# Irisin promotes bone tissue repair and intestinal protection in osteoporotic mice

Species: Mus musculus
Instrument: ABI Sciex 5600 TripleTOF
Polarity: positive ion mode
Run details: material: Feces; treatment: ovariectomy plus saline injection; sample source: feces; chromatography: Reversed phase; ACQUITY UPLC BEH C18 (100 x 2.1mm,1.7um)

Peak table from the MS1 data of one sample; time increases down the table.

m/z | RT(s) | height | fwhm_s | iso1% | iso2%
167.0455 | 129 | 2.1e6 | 6 | - | -
170.0815 | 129 | 2.0e6 | 21 | - | -
290.1720 | 129 | 1.8e6 | 8 | - | -
233.1291 | 129 | 1.6e6 | 6 | - | -
181.0976 | 129 | 1.4e6 | 7 | - | -
298.1771 | 129 | 1.0e6 | 15 | - | -
338.1719 | 129 | 9.2e5 | 11 | - | -
278.1858 | 129 | 8.8e5 | 8 | - | -
244.6584 | 129 | 8.5e5 | 11 | - | -
391.2087 | 129 | 8.1e6 | 13 | 17 | -
235.6586 | 129 | 7.2e6 | 6 | 21 | -
222.1132 | 129 | 6.5e6 | 5 | 12 | -
168.0659 | 129 | 5.2e6 | 6 | - | -
105.0704 | 129 | 3.3e6 | 6 | - | -
393.2243 | 129 | 3.1e6 | 14 | 19 | -
184.6186 | 129 | 2.3e6 | 5 | 24 | -
176.0922 | 129 | 2.1e6 | 5 | - | -
224.1288 | 129 | 2.1e6 | 9 | - | -
254.1031 | 129 | 2.1e6 | 8 | - | -
318.1667 | 129 | 1.8e6 | 8 | - | -
368.2655 | 129 | 1.6e6 | 4 | - | -
274.1770 | 129 | 1.6e6 | 10 | - | -
293.1615 | 129 | 1.3e6 | 5 | - | -
182.0499 | 129 | 1.1e6 | 3 | - | -
215.6554 | 129 | 1.1e6 | 13 | - | -
211.1446 | 129 | 9.9e5 | 14 | - | -
191.1071 | 129 | 9.6e5 | 7 | - | -
358.1980 | 129 | 9.1e5 | 23 | - | -
367.1515 | 130 | 5.6e6 | 6 | 16 | -
246.0803 | 130 | 2.9e6 | 5 | - | -
122.0968 | 130 | 1.9e6 | 6 | - | -
210.6343 | 130 | 1.5e6 | 4 | - | -
288.1927 | 130 | 1.5e6 | 6 | - | -
236.6789 | 130 | 1.4e6 | 8 | - | -
195.1609 | 130 | 1.3e6 | 4 | - | -
134.6048 | 130 | 1.2e6 | 6 | - | -
140.1436 | 130 | 1.0e6 | 6 | - | -
305.1141 | 130 | 9.2e5 | 3 | - | -
184.0609 | 130 | 9.1e5 | 8 | - | -
239.1497 | 131 | 6.5e6 | 13 | 16 | -
253.1191 | 131 | 4.7e6 | 6 | - | -
272.1977 | 131 | 3.6e6 | 5 | - | -
261.1316 | 131 | 3.0e6 | 15 | - | -
298.0979 | 131 | 2.3e6 | 5 | - | -
345.1316 | 131 | 2.2e6 | 5 | - | -
235.1083 | 131 | 1.5e6 | 8 | - | -
280.1302 | 131 | 1.2e6 | 8 | - | -
237.1604 | 131 | 4.8e6 | 7 | 12 | -
312.1450 | 131 | 4.1e6 | 8 | 13 | -
277.1918 | 131 | 3.5e6 | 4 | 19 | -
235.1861 | 131 | 1.6e6 | 3 | - | -
245.1504 | 131 | 1.4e6 | 9 | - | -
289.1556 | 131 | 1.3e6 | 7 | - | -
256.8511 | 132 | 2.9e6 | 6 | 39 | -
183.1133 | 132 | 2.7e6 | 8 | - | -
275.1111 | 132 | 2.1e6 | 6 | - | -
244.1550 | 132 | 1.7e6 | 5 | - | -
294.1346 | 132 | 1.7e6 | 8 | - | -
314.1720 | 132 | 1.2e6 | 8 | - | -
253.1288 | 132 | 1.2e6 | 7 | - | -
332.1826 | 132 | 1.1e6 | 9 | - | -
146.1179 | 133 | 4.8e6 | 7 | - | -
296.1614 | 133 | 4.6e6 | 5 | - | -
360.2029 | 133 | 3.0e6 | 5 | - | -
218.1393 | 133 | 2.8e6 | 7 | - | -
334.1981 | 133 | 2.1e6 | 5 | - | -
304.1875 | 133 | 2.0e6 | 8 | - | -
167.1183 | 133 | 1.6e6 | 6 | - | -
152.0709 | 133 | 1.5e6 | 10 | - | -
279.2076 | 133 | 1.4e6 | 6 | - | -
379.1373 | 133 | 1.3e6 | 4 | - | -
284.6427 | 133 | 1.2e6 | 6 | - | -
265.1968 | 133 | 1.0e6 | 4 | - | -
351.2289 | 133 | 9.2e5 | 5 | - | -
285.1451 | 133 | 8.8e5 | 11 | - | -
223.1447 | 133 | 2.1e6 | 9 | - | -
148.0977 | 133 | 1.4e6 | 6 | - | -
142.0865 | 133 | 1.3e6 | 25 | - | -
206.0454 | 134 | 8.5e6 | 5 | 10 | -
386.2297 | 134 | 8.3e6 | 5 | 17 | -
240.1237 | 134 | 5.5e6 | 5 | - | -
197.0925 | 134 | 1.3e6 | 20 | - | -
331.2237 | 134 | 1.3e6 | 4 | - | -
187.1082 | 134 | 1.0e6 | 8 | - | -
361.2345 | 134 | 8.7e5 | 3 | - | -
175.0871 | 135 | 5.3e6 | 5 | - | -
237.1240 | 135 | 5.1e6 | 5 | 12 | -
146.0603 | 135 | 4.3e6 | 6 | - | -
305.1717 | 135 | 3.8e6 | 5 | - | -
267.1346 | 135 | 3.8e6 | 5 | - | -
295.1661 | 135 | 3.6e6 | 12 | - | -
118.0656 | 135 | 3.5e6 | 6 | - | -
81.5212 | 135 | 2.7e6 | 188 | - | -
159.0920 | 135 | 2.1e6 | 5 | - | -
183.1020 | 135 | 1.7e6 | 13 | - | -
467.2516 | 135 | 1.3e6 | 4 | - | -
177.1391 | 135 | 1.3e6 | 8 | - | -
315.1924 | 135 | 1.1e6 | 6 | - | -
259.2023 | 135 | 1.1e6 | 10 | - | -
265.1191 | 135 | 1.0e6 | 8 | - | -
